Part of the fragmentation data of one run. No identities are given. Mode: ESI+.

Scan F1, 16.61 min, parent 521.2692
244.8997 = 444
327.7057 = 472
332.8651 = 479
357.7873 = 423
420.5009 = 437
421.8432 = 458
422.7747 = 430
426.4822 = 430
427.7806 = 521
442.4856 = 437
443.7871 = 472
451.1280 = 423
457.8900 = 479
486.5600 = 465
489.4958 = 725
498.4974 = 1000
498.9970 = 817
500.2794 = 493
507.5015 = 817
514.3271 = 416
515.2698 = 437
518.2227 = 824

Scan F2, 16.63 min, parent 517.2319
157.0680 = 475
199.1861 = 508
260.0738 = 508
299.1029 = 500
348.2029 = 525
387.1930 = 1000
402.3236 = 517
412.8714 = 608
419.0751 = 525
421.4879 = 492
430.2289 = 508
444.1264 = 508
454.8066 = 492
459.1585 = 525
461.8088 = 583
468.8539 = 525
472.8053 = 483
495.4541 = 533
498.5095 = 650
515.0126 = 483
515.2907 = 508
515.5406 = 600

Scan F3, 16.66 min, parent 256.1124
126.0436 = 308
130.0470 = 245
139.0558 = 357
145.0157 = 364
152.0615 = 318
158.9322 = 311
161.0661 = 1000
174.0694 = 364
183.0788 = 633
194.9069 = 269
196.0852 = 329
198.9310 = 783
203.0745 = 343
205.0887 = 448
214.9193 = 416
216.9373 = 580
218.9329 = 500
219.9578 = 329
233.0662 = 255
234.9519 = 836
235.9494 = 241
252.9616 = 325

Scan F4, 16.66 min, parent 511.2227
188.0787 = 312
199.1776 = 320
207.0528 = 260
208.0600 = 242
233.0717 = 1000
237.0914 = 247
375.1016 = 247
376.3926 = 255
380.9498 = 247
384.2942 = 299
409.1689 = 294
409.1951 = 277
418.4441 = 277
418.8631 = 273
431.9083 = 312
440.8186 = 273
442.9870 = 286
448.2610 = 299
481.1586 = 247
485.4943 = 255
498.8802 = 264
509.1620 = 403

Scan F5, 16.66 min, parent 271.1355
130.0408 = 346
139.0487 = 298
161.0667 = 308
189.0411 = 585
203.9183 = 282
205.0750 = 324
207.0544 = 356
214.9226 = 367
218.0983 = 340
222.0503 = 324
224.8975 = 282
227.0987 = 282
230.9293 = 1000
234.9521 = 436
238.9224 = 335
240.9186 = 282
249.1175 = 425
251.9369 = 308
258.1151 = 324
260.9147 = 383
269.1020 = 330
269.1346 = 516

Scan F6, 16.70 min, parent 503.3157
133.0855 = 943
135.1133 = 150
177.1137 = 1000
221.1409 = 194
222.1379 = 134
265.1711 = 335
326.1848 = 181
339.3990 = 130
353.2141 = 148
365.8491 = 132
390.3352 = 130
392.1323 = 141
396.6806 = 130
397.2247 = 225
407.6724 = 139
415.2444 = 278
417.4931 = 139
425.9235 = 130
455.4890 = 132
459.2742 = 134
485.2899 = 132
489.2074 = 154

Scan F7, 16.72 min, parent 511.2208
129.1015 = 510
136.0750 = 784
199.1816 = 1000
233.0654 = 706
253.0791 = 677
365.1438 = 951
410.1690 = 902
410.8353 = 696
422.8969 = 559
430.2328 = 569
431.9102 = 617
433.4527 = 569
438.8210 = 559
450.1881 = 569
453.2069 = 578
464.8222 = 637
465.7806 = 696
471.7421 = 608
480.1562 = 755
493.8157 = 559
493.9415 = 735
509.1660 = 725

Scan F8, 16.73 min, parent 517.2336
129.1069 = 904
133.0896 = 691
199.1855 = 745
201.1204 = 756
227.1770 = 1000
283.1076 = 926
332.1796 = 702
352.0752 = 681
423.1991 = 660
427.7843 = 670
430.2399 = 681
434.7990 = 702
445.0357 = 723
448.2599 = 702
452.7607 = 745
459.4948 = 766
463.3539 = 883
480.4787 = 830
498.4876 = 936
500.2583 = 851
503.2901 = 990
504.1383 = 766

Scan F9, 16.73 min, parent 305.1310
145.0156 = 129
189.0450 = 126
207.0586 = 112
233.0667 = 218
238.9133 = 88
245.9771 = 85
250.9156 = 85
259.9102 = 67
260.0910 = 77
260.9142 = 115
263.9018 = 118
273.1613 = 86
274.1394 = 128
278.8985 = 81
282.1173 = 1000
282.8969 = 82
283.1477 = 202
284.1195 = 152
284.9250 = 70
290.9179 = 84
292.8812 = 84
301.8493 = 84

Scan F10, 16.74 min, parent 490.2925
314.8548 = 331
342.8491 = 234
350.8781 = 307
351.8832 = 224
354.9197 = 234
361.8711 = 221
375.8113 = 248
392.7822 = 248
392.8331 = 431
402.9815 = 238
410.8389 = 369
428.8439 = 424
430.8440 = 314
432.8528 = 266
437.2373 = 1000
438.8127 = 293
446.8705 = 759
448.8652 = 279
452.7946 = 217
464.8800 = 231
466.8777 = 297
473.2776 = 383

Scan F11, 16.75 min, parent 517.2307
110.0680 = 371
120.0813 = 1000
129.0985 = 344
155.0821 = 366
159.0928 = 403
170.0675 = 462
178.1378 = 516
199.1763 = 511
201.1156 = 392
227.1780 = 398
229.1252 = 516
236.1861 = 403
252.1126 = 570
355.1781 = 339
392.1886 = 366
420.2150 = 349
431.9037 = 344
476.2911 = 382
494.7591 = 344
498.4956 = 495
507.4886 = 409
515.2139 = 511

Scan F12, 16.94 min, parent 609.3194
112.0897 = 667
157.1277 = 700
166.0939 = 711
201.1237 = 1000
223.9237 = 667
226.1036 = 745
251.9402 = 833
305.0702 = 645
335.7001 = 656
355.1295 = 767
395.9842 = 678
412.1726 = 645
439.2377 = 656
450.3359 = 722
461.1413 = 645
481.7390 = 711
524.8811 = 656
532.7995 = 789
542.6883 = 656
555.2884 = 689
572.8912 = 645
577.6591 = 756

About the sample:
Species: Homo sapiens
Instrument: maXis
Study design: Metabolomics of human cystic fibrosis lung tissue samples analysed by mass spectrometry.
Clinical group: cystic fibrosis
Material: lung tissue
Method: maXis instrument
Title: CysticFibrosis LungTissue
Keywords: Cysticn Fibrosis, lung
MassIVE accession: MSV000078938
